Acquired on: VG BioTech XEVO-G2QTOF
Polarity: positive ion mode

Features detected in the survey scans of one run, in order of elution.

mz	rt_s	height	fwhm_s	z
525.230	754	3.0e2	8	-
363.161	754	1.8e2	6	-
103.956	755	1.5e2	9	-
241.165	755	1.2e2	3	-
279.232	755	1.1e2	6	-
351.191	756	3.1e2	13	-
207.156	757	1.8e2	14	-
429.238	757	1.6e2	10	-
525.223	758	2.8e2	4	-
139.914	758	1.4e2	8	-
527.228	758	1.3e2	8	-
130.161	758	3.2e2	8	-
226.185	758	2.6e2	6	-
255.157	758	1.5e2	7	-
212.165	758	1.3e2	6	-
233.080	759	2.2e2	6	-
273.166	759	1.6e2	4	-
149.021	759	1.4e2	8	-
383.183	759	1.2e2	7	-
153.126	759	1.2e2	4	-
102.091	760	1.5e2	9	-
335.208	761	1.6e2	2	-
337.219	761	1.2e2	5	-
365.175	761	2.2e2	7	-
381.169	761	1.9e2	2	-
251.186	761	1.5e2	4	-
321.131	761	1.3e2	15	-
182.190	762	1.8e2	13	-
139.913	762	1.3e2	6	-
525.215	762	1.9e2	4	-
350.177	762	1.8e2	6	-
413.163	762	1.3e2	6	-
170.097	764	2.6e2	6	-
231.098	764	1.5e2	9	-
379.146	765	1.6e2	5	-
429.245	765	1.2e2	6	-
254.155	766	2.4e2	4	-
138.055	767	1.7e2	5	-
190.977	767	1.7e2	4	-
99.512	769	3.5e2	6	-
145.949	769	3.0e2	7	-
153.960	769	2.8e2	6	-
92.502	769	2.7e2	3	-
99.970	769	2.2e2	3	-
93.503	769	1.3e2	7	-
138.981	769	1.3e2	4	-
179.993	771	2.2e2	4	-
154.961	771	1.8e2	4	-
196.996	771	1.4e2	7	-
137.964	772	3.1e2	7	-
166.987	772	2.5e2	4	-
108.959	772	2.0e2	4	-
167.012	772	1.6e2	3	-
140.950	773	2.6e2	4	-
151.980	773	1.4e2	6	-
102.014	773	1.3e2	4	-
176.952	773	3.5e2	4	-
256.911	773	3.0e2	6	-
129.016	773	1.5e2	6	-
186.953	774	2.2e2	6	-
169.001	774	1.5e2	2	-
258.912	774	2.7e2	2	-
140.954	774	2.0e2	2	-
132.534	774	1.2e2	1	-
313.818	775	1.4e2	1	-
342.815	775	1.4e2	2	-
190.955	775	1.3e2	6	-
355.841	775	1.1e2	1	-
356.841	775	3.7e2	1	-
256.922	775	2.7e2	3	-
161.981	775	2.2e2	1	-
243.882	775	1.9e2	4	-
286.911	775	1.8e2	4	-
147.930	775	1.6e2	4	-
199.977	775	2.6e2	2	-
188.957	775	2.4e2	2	-
341.818	775	1.7e2	2	-
91.506	775	1.6e2	3	-
354.842	775	3.6e2	3	-
160.982	775	3.3e2	6	-
341.809	775	2.6e2	2	-
285.908	775	2.1e2	1	-
159.982	775	1.4e2	2	-
341.803	776	2.7e2	2	-
201.975	776	2.1e2	2	-
302.877	776	1.3e2	4	-
313.808	776	1.3e2	3	-
127.975	776	1.2e2	2	-
258.884	776	2.7e2	4	-
242.883	776	2.2e2	3	-
153.959	776	1.6e2	2	-
124.957	776	1.5e2	1	-
286.878	776	1.3e2	3	-
213.886	776	2.3e2	3	-
137.965	776	1.8e2	3	-
140.947	776	1.3e2	4	-
125.963	777	2.8e2	8	-
143.038	777	2.3e2	2	-
130.007	777	1.7e2	21	-
255.920	777	3.5e2	4	-
127.968	777	2.7e2	4	-
108.961	777	2.1e2	4	-
178.987	777	1.8e2	6	-
131.531	777	1.7e2	2	-
274.859	777	1.7e2	2	-
144.980	777	3.1e2	6	-
149.930	777	1.8e2	8	-
200.973	777	1.7e2	2	-
158.983	777	1.1e2	4	-
201.953	778	2.6e2	3	-
140.996	778	1.9e2	16	-
115.964	778	1.6e2	3	-
157.998	778	1.5e2	8	-
181.974	778	1.2e2	4	-
224.989	778	1.2e2	9	-
138.997	778	1.2e2	4	-
201.972	778	1.1e2	2	-
109.022	779	2.1e2	5	-
174.954	779	1.1e2	5	-
202.949	780	3.5e2	17	-
183.988	780	2.2e2	5	-
156.970	780	1.4e2	7	-
128.967	780	1.3e2	11	-
188.960	780	1.1e2	7	-
137.987	782	2.4e2	5	-
169.961	782	2.2e2	8	-
90.504	782	3.5e2	10	-
98.511	782	3.2e2	16	-
155.992	782	1.9e2	17	-
90.006	782	1.2e2	8	-
180.989	783	2.2e2	9	-
170.973	783	1.4e2	6	-
184.960	783	1.4e2	8	-
227.984	784	1.2e2	3	-
242.988	785	2.7e2	7	-
303.894	785	1.6e2	5	-
180.992	785	1.6e2	7	-
146.975	785	1.2e2	7	-
147.970	785	2.3e2	10	-
111.969	785	1.9e2	7	-
181.977	785	1.6e2	6	-
187.960	785	1.6e2	2	-
259.896	785	1.2e2	6	-
258.889	786	2.5e2	12	-
184.965	786	1.8e2	6	-
147.930	786	1.5e2	6	-
193.926	787	2.6e2	8	-
183.985	787	2.3e2	9	-
155.969	787	1.6e2	5	-
131.929	787	1.3e2	10	-
169.965	789	3.4e2	6	-
145.957	789	2.1e2	5	-
97.970	789	2.0e2	15	-
125.963	789	1.5e2	5	-
275.893	789	1.2e2	9	-
137.990	789	1.2e2	6	-
199.991	790	3.7e2	7	-
159.960	790	3.2e2	7	-
111.984	790	2.7e2	15	-
158.003	790	2.5e2	6	-
193.930	790	1.7e2	6	-
197.994	790	1.2e2	8	-
137.964	791	2.1e2	10	-
201.957	792	2.1e2	14	-
303.885	792	1.4e2	6	-
145.932	792	1.4e2	6	-
142.961	792	3.6e2	13	-
183.987	792	2.3e2	6	-
169.981	793	3.5e2	13	-
128.971	793	2.5e2	8	-
276.900	793	1.3e2	6	-
182.960	794	3.6e2	4	-
112.956	794	1.8e2	13	-
172.975	794	1.6e2	3	-
140.993	794	1.4e2	7	-
129.954	795	1.1e2	3	-
208.941	795	1.2e2	7	-
172.955	798	1.5e2	5	-
201.955	798	1.9e2	5	-
180.991	798	1.6e2	3	-
178.991	798	1.2e2	7	-
98.510	799	1.8e2	6	-
184.960	799	1.6e2	7	-
114.967	799	1.3e2	9	-
126.957	799	1.2e2	8	-
112.019	800	1.7e2	6	-
131.926	800	1.1e2	3	-
159.970	800	3.4e2	9	-
258.885	800	3.2e2	11	-
117.934	800	2.9e2	7	-
112.952	800	1.7e2	8	-
276.895	801	1.2e2	5	-
147.930	801	1.2e2	3	-
96.960	802	3.4e2	16	-
107.950	802	1.6e2	5	-
408.783	802	1.2e2	5	-
234.952	802	1.1e2	5	-
171.988	802	2.6e2	5	-
145.952	802	2.4e2	11	-
241.884	802	1.9e2	4	-
126.974	802	1.3e2	8	-
154.968	803	3.0e2	10	-
303.881	803	1.8e2	3	-
139.985	803	1.3e2	4	-
156.969	803	2.4e2	5	-
142.990	803	1.2e2	6	-
89.508	804	1.3e2	7	-
89.940	806	1.7e2	6	-
149.931	806	1.2e2	7	-
263.862	806	1.2e2	9	-
131.965	806	1.5e2	5	-
161.968	806	1.4e2	7	-
147.933	806	1.2e2	3	-
193.929	807	1.6e2	11	-
145.955	807	2.6e2	2	-
158.003	807	2.0e2	5	-
180.987	807	1.9e2	4	-
172.977	807	1.2e2	7	-
145.930	808	3.6e2	5	-
154.962	808	1.3e2	2	-
182.965	808	1.8e2	2	-
140.995	808	1.6e2	3	-
184.960	808	1.3e2	3	-
201.962	809	1.3e2	3	-
164.944	809	1.3e2	4	-
146.939	810	2.0e2	3	-
159.962	811	3.3e2	7	-
139.965	811	2.6e2	2	-
96.963	811	2.5e2	4	-
111.967	811	1.6e2	2	-
100.929	811	1.1e2	3	-
184.982	811	3.1e2	5	-
96.956	811	1.2e2	4	-
107.951	812	2.4e2	6	-
114.970	812	1.7e2	4	-
131.929	812	1.4e2	5	-
303.884	812	1.3e2	6	-
89.938	812	1.3e2	4	-
149.931	814	1.5e2	5	-
202.949	814	1.3e2	4	-
241.881	814	1.8e2	6	-
156.962	814	1.6e2	6	-
154.989	814	1.5e2	5	-
158.001	815	1.7e2	5	-
199.988	815	1.3e2	3	-
140.997	815	1.3e2	10	-
100.934	815	1.2e2	7	-
107.947	817	2.4e2	1	-
258.890	817	1.9e2	3	-
169.980	817	1.3e2	4	-
126.955	817	1.2e2	3	-
258.880	817	1.9e2	3	-
107.951	818	3.5e2	1	-
287.885	818	1.6e2	1	-
131.970	818	1.4e2	3	-
201.953	818	1.2e2	2	-
136.953	818	3.2e2	10	-
191.935	818	1.2e2	2	-
131.927	818	1.2e2	1	-
154.987	819	1.9e2	2	-
100.930	819	1.2e2	5	-
246.862	819	1.4e2	3	-
154.966	820	2.0e2	3	-
187.961	820	1.8e2	2	-
137.964	820	1.2e2	4	-
258.884	821	1.6e2	5	-
258.889	821	2.4e2	5	-
156.965	821	2.3e2	3	-
171.991	821	1.2e2	5	-
161.970	822	2.9e2	7	-
96.961	822	1.9e2	5	-
186.980	823	1.4e2	3	-
147.935	824	1.4e2	3	-
287.889	824	1.3e2	6	-
193.929	824	1.2e2	2	-
154.992	824	1.3e2	3	-
107.944	824	1.2e2	2	-
263.863	824	1.8e2	2	-
235.878	824	1.1e2	1	-
142.957	825	3.5e2	4	-
145.955	825	2.0e2	4	-
164.949	825	1.9e2	2	-
140.995	825	1.4e2	3	-
100.931	825	1.6e2	2	-
223.061	825	1.6e2	5	-
241.877	825	1.3e2	5	-
182.961	825	2.7e2	2	-
114.965	825	1.2e2	5	-
187.961	827	2.1e2	5	-
263.868	827	1.3e2	1	-
116.947	827	1.2e2	3	-
89.942	827	1.2e2	1	-
241.887	827	1.1e2	4	-
161.967	828	2.1e2	3	-
163.962	828	1.8e2	3	-
182.966	828	1.8e2	2	-
136.951	828	3.2e2	5	-
89.939	828	1.2e2	7	-
140.993	829	1.3e2	5	-
136.955	830	2.8e2	4	-
172.974	830	1.3e2	2	-
263.868	830	1.4e2	3	-
187.963	830	1.3e2	6	-
258.889	830	1.5e2	4	-
96.960	830	1.5e2	5	-
184.983	832	3.3e2	10	-
154.967	832	2.3e2	5	-
171.993	832	1.5e2	4	-
156.966	833	2.0e2	6	-
107.950	833	2.4e2	6	-
161.963	833	2.0e2	5	-
156.971	833	1.2e2	2	-
186.979	833	1.2e2	1	-
223.064	834	1.3e2	7	-
147.929	834	1.2e2	5	-
116.946	834	1.9e2	3	-
164.949	835	2.6e2	3	-
258.878	835	1.4e2	3	-
172.977	836	1.3e2	3	-
128.955	836	2.2e2	4	-
140.997	836	1.7e2	7	-
100.929	836	2.5e2	2	-
163.961	836	1.2e2	4	-
246.862	837	1.3e2	5	-
107.952	837	2.1e2	9	-
182.961	837	1.7e2	6	-
258.884	838	1.9e2	6	-
263.865	839	1.6e2	9	-
164.944	839	2.6e2	7	-
241.882	839	1.6e2	5	-
172.976	839	1.3e2	4	-
145.953	841	2.2e2	5	-
235.872	841	1.6e2	3	-
145.926	842	2.5e2	10	-
187.962	842	2.5e2	10	-
184.982	842	1.6e2	7	-
157.973	842	1.2e2	2	-
291.951	842	1.2e2	4	-
96.960	842	1.7e2	6	-
114.970	842	1.2e2	5	-
164.948	842	2.3e2	3	-
263.866	843	2.2e2	2	-
97.968	843	3.4e2	18	-
161.967	843	1.5e2	5	-
100.933	844	1.6e2	7	-
183.962	844	1.3e2	2	-
184.987	844	3.1e2	8	-
184.959	844	1.4e2	2	-
182.962	845	2.1e2	8	-
114.966	845	1.4e2	3	-
154.989	846	1.5e2	4	-
153.124	846	1.4e2	3	-
147.931	846	1.2e2	2	-
263.862	846	1.2e2	3	-
96.960	846	2.1e2	6	-
171.152	846	1.4e2	1	-
164.948	847	2.3e2	5	-
111.968	847	1.1e2	7	-
145.956	847	1.4e2	5	-
193.929	847	1.3e2	1	-
96.963	847	1.3e2	3	-
156.962	848	1.2e2	4	-
154.968	850	1.7e2	4	-
136.954	850	2.4e2	4	-
153.955	850	1.2e2	2	-
201.956	850	1.3e2	1	-
172.979	850	1.2e2	2	-
241.885	851	1.3e2	3	-
263.871	852	1.2e2	3	-
184.982	852	2.5e2	1	-
171.150	852	1.2e2	5	-
145.952	852	1.7e2	3	-
149.929	852	1.3e2	4	-
89.942	853	1.3e2	3	-
100.930	853	1.2e2	4	-
258.886	853	1.6e2	3	-
161.966	853	1.4e2	2	-
119.943	853	1.2e2	2	-
142.958	854	3.2e2	3	-
241.881	854	1.4e2	2	-
171.996	854	1.2e2	4	-
139.966	854	2.4e2	4	-
145.957	854	1.2e2	2	-
97.968	855	2.4e2	3	-
182.961	856	2.2e2	2	-
143.957	856	2.1e2	2	-
154.965	856	2.0e2	2	-
171.991	857	1.6e2	2	-
303.888	857	1.2e2	3	-
142.962	857	2.5e2	5	-
154.969	857	1.4e2	3	-
187.966	857	1.2e2	1	-
241.889	857	1.3e2	4	-
89.939	859	1.3e2	5	-
186.986	859	1.2e2	4	-
156.966	859	2.5e2	6	-
169.981	859	1.6e2	5	-
145.924	860	2.4e2	3	-
186.981	861	1.2e2	5	-
187.955	861	1.1e2	5	-
